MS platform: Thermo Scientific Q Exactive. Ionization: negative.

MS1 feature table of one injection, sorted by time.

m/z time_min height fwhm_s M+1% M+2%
227.005 17.22 2.0e5 11 - -
487.931 17.22 1.8e5 7 - -
265.075 17.22 1.8e5 10 - -
510.962 17.22 1.4e5 7 - -
600.934 17.22 2.1e5 11 - -
578.952 17.22 2.0e5 7 - -
233.155 17.22 1.6e5 4 - -
314.969 17.22 1.4e5 17 - -
328.001 17.22 1.4e5 8 - -
329.175 17.22 1.2e5 14 - -
475.950 17.23 4.4e5 13 - -
569.934 17.23 3.3e5 11 - -
778.935 17.23 3.0e5 12 - -
558.454 17.23 2.8e5 8 - -
744.912 17.23 2.3e5 7 - -
528.932 17.23 2.3e5 5 - -
263.148 17.23 2.3e5 16 - -
636.464 17.23 1.7e5 7 - -
491.953 17.23 1.7e5 12 - -
541.979 17.23 1.7e5 4 - -
247.106 17.23 1.4e5 6 - -
512.958 17.24 3.0e5 13 - -
647.944 17.24 2.4e5 4 - -
717.966 17.25 3.1e5 13 - -
591.972 17.25 3.1e5 9 - -
517.955 17.25 2.9e5 13 - -
671.934 17.25 1.9e5 6 - -
682.938 17.25 1.8e5 8 - -
225.995 17.25 1.8e5 6 - -
756.954 17.25 1.7e5 16 - -
838.957 17.25 1.5e5 11 - -
836.977 17.26 4.1e5 23 - -
553.960 17.26 4.1e5 10 - -
635.964 17.26 3.4e5 17 - -
688.945 17.26 3.4e5 14 - -
860.939 17.26 2.1e5 13 - -
532.954 17.26 2.0e5 12 - -
827.923 17.26 1.5e5 6 - -
522.954 17.26 1.5e5 3 - -
496.949 17.26 1.5e5 3 - -
156.998 17.26 1.4e5 11 - -
565.940 17.27 2.5e5 6 - -
180.038 17.27 1.7e5 13 - -
245.997 17.27 1.7e5 6 - -
650.013 17.27 1.7e5 7 - -
236.065 17.27 1.7e5 8 - -
140.009 17.28 1.4e5 3 - -
404.004 17.29 3.5e5 19 - -
442.965 17.29 2.5e5 16 - -
545.480 17.29 1.4e5 6 - -
660.955 17.30 1.8e5 13 - -
510.016 17.30 1.8e5 15 - -
741.983 17.30 1.7e5 11 - -
640.457 17.31 4.1e5 10 - -
265.017 17.31 3.6e5 28 - -
602.977 17.31 3.6e5 11 - -
577.950 17.31 3.5e5 24 - -
610.936 17.31 3.4e5 8 - -
561.975 17.31 2.8e5 11 - -
262.876 17.31 2.6e5 16 - -
746.987 17.31 2.2e5 4 - -
718.467 17.31 2.0e5 8 - -
656.955 17.31 1.8e5 6 - -
452.985 17.31 1.6e5 8 - -
809.523 17.31 1.5e5 4 - -
138.988 17.31 1.4e5 15 - -
664.984 17.32 4.0e5 8 - -
552.027 17.32 3.2e5 3 - -
614.958 17.32 2.9e5 7 - -
742.958 17.32 2.6e5 17 - -
344.813 17.32 2.6e5 7 - -
525.469 17.32 2.6e5 13 - -
794.966 17.32 2.1e5 4 - -
426.737 17.32 1.6e5 5 - -
624.484 17.32 1.6e5 6 - -
587.977 17.33 3.8e5 15 - -
676.965 17.33 3.4e5 4 - -
599.456 17.33 3.3e5 8 111 -
536.948 17.33 3.3e5 12 - -
628.966 17.33 2.7e5 18 - -
699.000 17.33 2.6e5 4 - -
307.998 17.33 1.4e5 4 - -
143.076 17.33 8.0e4 3 - -
493.340 17.33 6.6e4 7 - -
494.995 17.34 4.4e5 21 - -
144.024 17.34 3.5e5 26 - -
328.001 17.34 1.6e5 5 - -
504.996 17.34 1.4e5 7 - -
247.105 17.34 7.0e4 4 - -
692.939 17.35 3.7e5 17 - -
794.938 17.35 1.3e5 5 - -
410.004 17.36 2.2e5 14 - -
950.928 17.36 3.1e5 15 - -
730.478 17.36 2.8e5 10 - -
130.061 17.37 2.6e5 21 - -
478.975 17.37 2.2e5 10 - -
787.989 17.37 2.0e5 11 - -
492.007 17.37 1.8e5 7 - -
645.961 17.37 1.7e5 6 - -
764.942 17.37 1.5e5 6 - -
